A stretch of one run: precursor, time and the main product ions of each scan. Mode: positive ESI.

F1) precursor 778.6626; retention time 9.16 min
221.0466  11; 237.0440  3; 461.2913  6; 473.3286  21; 489.3306  4; 579.5275  4; 725.6111  9; 743.6207  92; 761.6326  14; 778.6573  100

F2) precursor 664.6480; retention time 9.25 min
384.1470  1; 439.2031  2; 440.2063  3; 495.2649  3; 496.2694  8; 551.3257  3; 552.3268  7; 607.3887  2; 608.3905  13; 664.6483  100

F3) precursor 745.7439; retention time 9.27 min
88.0748  22; 88.1126  100; 685.4227  16; 685.6223  32

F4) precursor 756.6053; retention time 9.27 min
337.2406  10; 397.2863  3; 416.3058  2; 696.5882  26; 756.6041  100

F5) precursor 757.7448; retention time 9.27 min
100.1113  16; 337.2412  100; 338.2358  58; 696.5863  11; 696.6084  11; 697.5714  99; 697.6013  26; 697.6263  30; 697.6401  11; 757.7349  77

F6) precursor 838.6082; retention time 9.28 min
419.2508  3; 680.6299  4; 761.4758  2; 761.5081  17; 773.5296  8; 773.5682  7; 778.5915  100; 778.6280  3; 791.5411  8; 791.6008  1

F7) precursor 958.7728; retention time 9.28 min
301.1394  23; 663.4398  2; 663.4595  3; 680.6170  100; 681.6237  1; 958.7750  51

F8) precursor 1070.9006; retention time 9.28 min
413.2656  79; 663.4526  7; 680.4616  1; 680.6179  100; 1070.9016  63

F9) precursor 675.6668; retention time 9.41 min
360.3512  13; 640.6268  100; 658.6388  3; 675.6640  15

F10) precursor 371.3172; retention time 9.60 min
59.0637  22; 102.1299  11; 111.0457  13; 129.0542  45; 164.9604  10; 241.1786  17; 268.9645  20; 268.9803  18; 355.2166  19; 371.3126  100

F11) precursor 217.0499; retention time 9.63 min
97.9890  11; 98.9768  73; 132.9931  11; 157.0254  16; 158.0112  100; 173.0788  10; 175.9854  7; 180.9817  7; 182.0796  7; 200.1270  6

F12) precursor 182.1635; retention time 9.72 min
84.0842  22; 98.9810  4; 99.0959  9; 101.1084  4; 123.0889  9; 139.1183  5; 163.9690  19; 165.1129  8; 165.1310  7; 182.1656  100

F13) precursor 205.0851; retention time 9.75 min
93.0379  2; 103.0067  2; 121.0265  8; 122.9362  3; 128.9582  3; 149.0219  100; 163.9702  13; 169.9628  2; 170.0944  6; 205.0830  6

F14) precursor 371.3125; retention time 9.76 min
59.0571  8; 59.0641  12; 62.9867  4; 128.9510  6; 129.0527  31; 166.9457  7; 268.9738  93; 371.3132  100

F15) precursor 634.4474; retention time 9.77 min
133.0884  2; 165.0970  2; 291.2340  2; 617.4225  23; 634.4507  100

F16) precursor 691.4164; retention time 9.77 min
301.1385  32; 413.2652  100; 691.4172  40

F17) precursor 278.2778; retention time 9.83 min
98.9754  12; 104.9910  2; 121.0311  2; 149.0231  100; 158.0118  34; 159.0333  1; 205.0850  50; 218.0337  4; 218.0677  4; 243.1197  2

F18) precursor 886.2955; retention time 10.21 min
580.8244  3; 581.8335  39; 582.8418  4; 612.8864  2; 613.8909  20; 614.8976  1; 886.2948  100

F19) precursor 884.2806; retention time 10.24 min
578.8275  1; 579.8217  19; 580.8246  14; 581.8157  3; 581.8381  3; 611.8752  11; 612.8713  6; 612.8964  2; 613.8937  3; 884.2809  100

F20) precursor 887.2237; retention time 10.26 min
580.8386  4; 581.8372  41; 582.8399  100; 583.8375  9; 613.8910  39; 614.8694  16; 614.8920  48; 615.8837  4; 827.0322  3; 887.2174  75

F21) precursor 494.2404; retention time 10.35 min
102.1326  58; 103.0898  4; 103.1298  26; 277.2170  26; 295.2158  7; 476.2146  100; 476.2355  74

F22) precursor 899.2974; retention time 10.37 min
594.8256  5; 595.8472  14; 596.8463  6; 610.8603  6; 610.8881  5; 611.8633  9; 611.8906  18; 612.8781  33; 613.8929  9; 899.3016  100

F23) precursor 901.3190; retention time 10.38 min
595.8412  3; 596.8568  21; 597.8565  13; 603.5401  2; 612.8854  16; 612.9223  1; 613.8911  100; 614.8928  8; 901.3179  92

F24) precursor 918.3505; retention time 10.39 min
611.9139  5; 612.8838  32; 613.8898  98; 614.8978  32; 615.5190  3; 615.8919  5; 915.4176  4; 918.3493  100

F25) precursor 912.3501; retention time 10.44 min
606.8469  9; 607.8529  91; 608.8598  100; 609.8653  94; 610.8715  66; 611.8763  53; 612.8838  31; 613.8905  12; 909.3992  2

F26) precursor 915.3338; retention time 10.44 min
609.8652  7; 610.8719  53; 611.8782  55; 612.8839  40; 613.8900  18; 614.8934  3; 912.4094  1; 915.3304  100

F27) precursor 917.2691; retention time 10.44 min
610.8784  2; 610.9341  1; 611.8793  24; 612.8839  100; 613.8901  78; 614.8942  16; 615.8986  1; 914.4081  4

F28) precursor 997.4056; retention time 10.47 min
102.1298  6; 612.9081  12; 915.2454  26; 997.4044  100

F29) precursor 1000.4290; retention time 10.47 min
100.1148  1; 101.1125  1; 102.1302  4; 614.8857  1; 614.9102  3; 915.2881  3; 918.2473  4; 918.2789  20; 918.3147  4; 1000.4279  100

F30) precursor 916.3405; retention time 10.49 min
610.8694  4; 611.8771  41; 612.8837  37; 613.8892  15; 614.8933  2; 913.4043  1; 916.3360  100

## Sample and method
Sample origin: Mus musculus
Sample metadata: strain: C57BL/6; material: lipid standards; run type: standard
Title: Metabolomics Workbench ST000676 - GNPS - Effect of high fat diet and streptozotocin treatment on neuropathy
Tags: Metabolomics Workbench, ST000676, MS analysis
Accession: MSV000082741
